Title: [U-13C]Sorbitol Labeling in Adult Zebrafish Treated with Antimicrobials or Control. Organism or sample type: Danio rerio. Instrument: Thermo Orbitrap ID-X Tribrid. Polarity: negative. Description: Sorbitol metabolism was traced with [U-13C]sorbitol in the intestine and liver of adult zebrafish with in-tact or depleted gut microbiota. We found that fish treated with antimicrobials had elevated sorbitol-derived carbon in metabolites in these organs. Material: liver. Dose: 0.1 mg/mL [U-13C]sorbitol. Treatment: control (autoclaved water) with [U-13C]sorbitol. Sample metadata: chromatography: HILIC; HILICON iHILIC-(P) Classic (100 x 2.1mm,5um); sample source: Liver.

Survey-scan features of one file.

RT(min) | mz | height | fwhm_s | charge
1.48 | 125.097 | 3.8e3 | 2 | -
1.49 | 356.171 | 8.2e4 | 4 | 1
1.49 | 201.113 | 7.9e4 | 4 | 1
1.49 | 545.315 | 5.1e4 | 3 | 1
1.49 | 215.165 | 2.9e4 | 3 | -
1.49 | 362.164 | 2.8e4 | 2 | -
1.49 | 197.118 | 2.4e4 | 3 | -
1.49 | 364.180 | 2.1e4 | 3 | -
1.49 | 599.320 | 2.0e4 | 3 | 1
1.49 | 308.027 | 1.8e4 | 6 | -
1.49 | 243.123 | 1.7e4 | 3 | -
1.49 | 155.108 | 1.6e4 | 3 | -
1.49 | 543.300 | 1.6e4 | 4 | 1
1.49 | 221.082 | 1.5e4 | 3 | -
1.49 | 247.119 | 1.5e4 | 3 | -
1.49 | 230.139 | 1.5e4 | 2 | -
1.49 | 248.096 | 1.4e4 | 2 | -
1.49 | 524.300 | 1.3e4 | 3 | -
1.49 | 608.394 | 1.3e4 | 3 | -
1.49 | 255.160 | 1.3e4 | 4 | -
1.49 | 197.154 | 1.3e4 | 12 | -
1.49 | 168.103 | 1.2e4 | 3 | -
1.49 | 392.211 | 1.2e4 | 3 | -
1.49 | 458.222 | 1.1e4 | 2 | -
1.49 | 372.166 | 1.0e4 | 4 | -
1.49 | 336.148 | 9.6e3 | 3 | -
1.49 | 243.171 | 8.4e3 | 3 | -
1.49 | 257.175 | 8.3e3 | 4 | -
1.49 | 571.289 | 7.9e3 | 2 | -
1.49 | 303.145 | 7.3e3 | 4 | -
1.49 | 386.164 | 7.1e3 | 2 | -
1.49 | 181.123 | 6.6e3 | 3 | -
1.49 | 245.103 | 6.3e3 | 5 | -
1.49 | 295.155 | 6.2e3 | 3 | -
1.49 | 275.113 | 6.2e3 | 2 | -
1.49 | 273.134 | 5.8e3 | 5 | -
1.49 | 237.149 | 5.6e3 | 4 | -
1.49 | 264.091 | 5.5e3 | 3 | -
1.49 | 491.014 | 5.4e3 | 4 | -
1.49 | 259.064 | 5.3e3 | 2 | -
1.49 | 289.166 | 5.0e3 | 5 | -
1.49 | 167.107 | 4.9e3 | 5 | -
1.49 | 311.186 | 4.8e3 | 5 | -
1.49 | 209.118 | 4.8e3 | 3 | -
1.49 | 114.936 | 4.6e3 | 18 | -
1.49 | 390.196 | 4.6e3 | 6 | -
1.49 | 277.166 | 4.6e3 | 2 | -
1.49 | 576.331 | 4.5e3 | 2 | -
1.49 | 127.040 | 4.4e3 | 4 | -
1.49 | 314.208 | 4.4e3 | 3 | -
1.49 | 139.076 | 4.3e3 | 4 | -
1.49 | 275.150 | 4.2e3 | 4 | -
1.50 | 480.309 | 9.6e4 | 4 | 1
1.50 | 582.378 | 8.2e4 | 3 | 1
1.50 | 578.346 | 7.5e4 | 3 | 1
1.50 | 452.278 | 5.7e4 | 3 | 1
1.50 | 626.346 | 5.2e4 | 3 | 1
1.50 | 129.092 | 4.8e4 | 3 | -
1.50 | 524.278 | 4.4e4 | 3 | 1
1.50 | 330.138 | 4.4e4 | 3 | 1
1.50 | 199.097 | 3.6e4 | 4 | -
1.50 | 547.294 | 3.5e4 | 3 | 1
1.50 | 478.294 | 3.2e4 | 3 | -
1.50 | 211.097 | 3.1e4 | 2 | 1
1.50 | 532.279 | 2.9e4 | 2 | -
1.50 | 397.186 | 2.9e4 | 3 | 1
1.50 | 203.128 | 2.8e4 | 3 | -
1.50 | 220.065 | 2.8e4 | 2 | -
1.50 | 132.825 | 2.7e4 | 3 | -
1.50 | 132.827 | 2.6e4 | 3 | -
1.50 | 517.284 | 2.4e4 | 3 | 1
1.50 | 173.424 | 2.2e4 | 2 | -
1.50 | 597.304 | 2.2e4 | 3 | 1
1.50 | 215.128 | 2.0e4 | 3 | -
1.50 | 214.144 | 2.0e4 | 3 | -
1.50 | 217.108 | 1.9e4 | 4 | -
1.50 | 231.123 | 1.8e4 | 3 | -
1.50 | 229.144 | 1.7e4 | 4 | -
1.50 | 197.082 | 1.6e4 | 4 | -
1.50 | 245.049 | 1.6e4 | 3 | -
1.50 | 476.278 | 1.6e4 | 3 | -
1.50 | 613.303 | 1.6e4 | 4 | 1
1.50 | 290.106 | 1.5e4 | 2 | -
1.50 | 261.134 | 1.4e4 | 4 | -
1.50 | 101.061 | 1.4e4 | 5 | -
1.50 | 217.144 | 1.4e4 | 6 | -
1.50 | 568.362 | 1.4e4 | 3 | 1
1.50 | 154.087 | 1.3e4 | 3 | -
1.50 | 527.267 | 1.2e4 | 3 | -
1.50 | 285.126 | 1.2e4 | 2 | -
1.50 | 328.122 | 1.2e4 | 2 | -
1.50 | 619.288 | 1.2e4 | 2 | -
1.50 | 243.125 | 1.2e4 | 3 | -
1.50 | 360.148 | 1.1e4 | 3 | -
1.50 | 552.330 | 1.1e4 | 3 | -
1.50 | 256.065 | 1.1e4 | 1 | -
1.50 | 229.108 | 1.0e4 | 3 | -
1.50 | 259.118 | 1.0e4 | 4 | -
1.50 | 201.076 | 1.0e4 | 5 | -
1.50 | 167.071 | 9.9e3 | 3 | -
1.50 | 68.996 | 9.8e3 | 4 | -
1.50 | 277.155 | 9.7e3 | 3 | -
1.50 | 305.171 | 9.4e3 | 2 | -
1.50 | 133.076 | 9.3e3 | 3 | -
1.50 | 133.077 | 9.3e3 | 3 | -
1.50 | 225.113 | 9.2e3 | 3 | -
1.50 | 345.191 | 8.6e3 | 3 | -
1.50 | 247.082 | 8.2e3 | 4 | -
1.50 | 348.102 | 8.0e3 | 3 | -
1.50 | 330.155 | 7.7e3 | 3 | -
1.50 | 595.289 | 7.7e3 | 2 | -
1.50 | 245.176 | 6.9e3 | 3 | -
1.50 | 617.273 | 6.5e3 | 3 | -
1.50 | 153.092 | 6.3e3 | 3 | -
1.50 | 291.145 | 6.2e3 | 5 | -
1.50 | 237.124 | 6.2e3 | 3 | -
1.50 | 332.117 | 6.0e3 | 3 | -
1.50 | 606.377 | 6.0e3 | 4 | -
1.50 | 540.331 | 6.0e3 | 3 | -
1.50 | 297.155 | 5.9e3 | 4 | -
1.50 | 271.155 | 5.9e3 | 4 | -
1.50 | 305.160 | 5.7e3 | 3 | -
1.50 | 132.951 | 5.5e3 | 2 | -
1.50 | 99.081 | 5.4e3 | 3 | -
1.50 | 317.160 | 5.4e3 | 6 | -
1.50 | 233.139 | 5.3e3 | 3 | -
1.50 | 313.166 | 5.3e3 | 2 | -
1.50 | 556.368 | 5.3e3 | 3 | -
1.50 | 231.160 | 5.2e3 | 4 | -
1.50 | 331.176 | 5.1e3 | 4 | -
1.50 | 407.169 | 4.9e3 | 10 | -
1.50 | 263.150 | 4.9e3 | 4 | -
1.50 | 99.008 | 4.8e3 | 4 | -
1.50 | 310.112 | 4.7e3 | 3 | -
1.50 | 289.129 | 4.7e3 | 2 | -
1.50 | 378.159 | 4.3e3 | 3 | -
1.50 | 235.118 | 4.1e3 | 3 | -
1.50 | 347.172 | 3.8e3 | 4 | -
1.50 | 628.362 | 3.7e3 | 4 | -
1.50 | 195.066 | 3.6e3 | 5 | -
1.50 | 271.118 | 3.5e3 | 8 | -
1.51 | 189.113 | 7.0e4 | 3 | 1
1.51 | 183.102 | 6.1e4 | 3 | 1
1.51 | 185.082 | 5.3e4 | 4 | -
1.51 | 163.076 | 4.4e4 | 3 | -
1.51 | 175.097 | 4.3e4 | 4 | -
1.51 | 169.087 | 3.9e4 | 4 | -
1.51 | 155.071 | 2.7e4 | 6 | -
1.51 | 115.076 | 2.4e4 | 3 | -
1.51 | 245.139 | 2.1e4 | 2 | -
1.51 | 201.149 | 1.8e4 | 3 | -
1.51 | 228.160 | 1.8e4 | 3 | -
1.51 | 202.079 | 1.6e4 | 6 | -
1.51 | 545.279 | 1.5e4 | 3 | 1
1.51 | 215.092 | 1.5e4 | 5 | -
1.51 | 183.139 | 1.4e4 | 8 | -
1.51 | 203.092 | 1.4e4 | 5 | -
1.51 | 243.160 | 1.3e4 | 3 | -
1.51 | 281.160 | 1.2e4 | 2 | -
1.51 | 205.108 | 1.0e4 | 3 | -
1.51 | 193.087 | 9.5e3 | 4 | -
1.51 | 341.160 | 9.4e3 | 3 | -
1.51 | 99.020 | 7.5e3 | 5 | -
1.51 | 116.929 | 7.4e3 | 3 | -
1.51 | 213.077 | 7.1e3 | 7 | -
1.51 | 255.123 | 7.0e3 | 3 | -
1.51 | 441.224 | 6.2e3 | 6 | -
1.51 | 233.103 | 5.9e3 | 4 | -
1.51 | 287.150 | 5.8e3 | 4 | -
1.51 | 436.283 | 5.7e3 | 3 | -
1.51 | 277.144 | 5.5e3 | 3 | -
1.51 | 404.175 | 5.0e3 | 2 | -
1.51 | 105.019 | 5.0e3 | 3 | -
1.51 | 364.143 | 4.9e3 | 3 | -
1.51 | 87.045 | 4.4e3 | 7 | -
1.51 | 343.176 | 4.0e3 | 4 | -
1.51 | 213.113 | 2.7e4 | 3 | -
1.51 | 172.098 | 2.6e4 | 4 | -
1.51 | 199.061 | 2.3e4 | 4 | -
1.51 | 151.043 | 1.1e4 | 4 | -
1.51 | 515.268 | 1.0e4 | 3 | -
1.51 | 182.045 | 9.9e3 | 4 | -
1.51 | 149.060 | 9.5e3 | 3 | -
1.51 | 331.149 | 9.5e3 | 3 | -
1.51 | 229.155 | 7.9e3 | 3 | -
1.51 | 483.116 | 6.8e3 | 3 | -
1.51 | 181.087 | 6.6e3 | 3 | -
1.51 | 465.323 | 6.2e3 | 2 | -
1.51 | 167.035 | 5.5e3 | 3 | -
1.51 | 78.959 | 5.2e3 | 6 | -
1.51 | 179.046 | 4.1e3 | 8 | -
1.51 | 196.025 | 3.9e3 | 6 | -
1.52 | 96.970 | 1.5e4 | 9 | -
1.52 | 173.423 | 1.1e4 | 6 | -
1.52 | 186.113 | 8.7e3 | 4 | -
1.52 | 87.045 | 6.1e3 | 7 | -
1.52 | 135.045 | 6.1e3 | 6 | -
1.52 | 101.025 | 4.8e3 | 5 | -
1.52 | 481.247 | 4.5e3 | 2 | -
1.52 | 135.030 | 4.3e3 | 3 | -
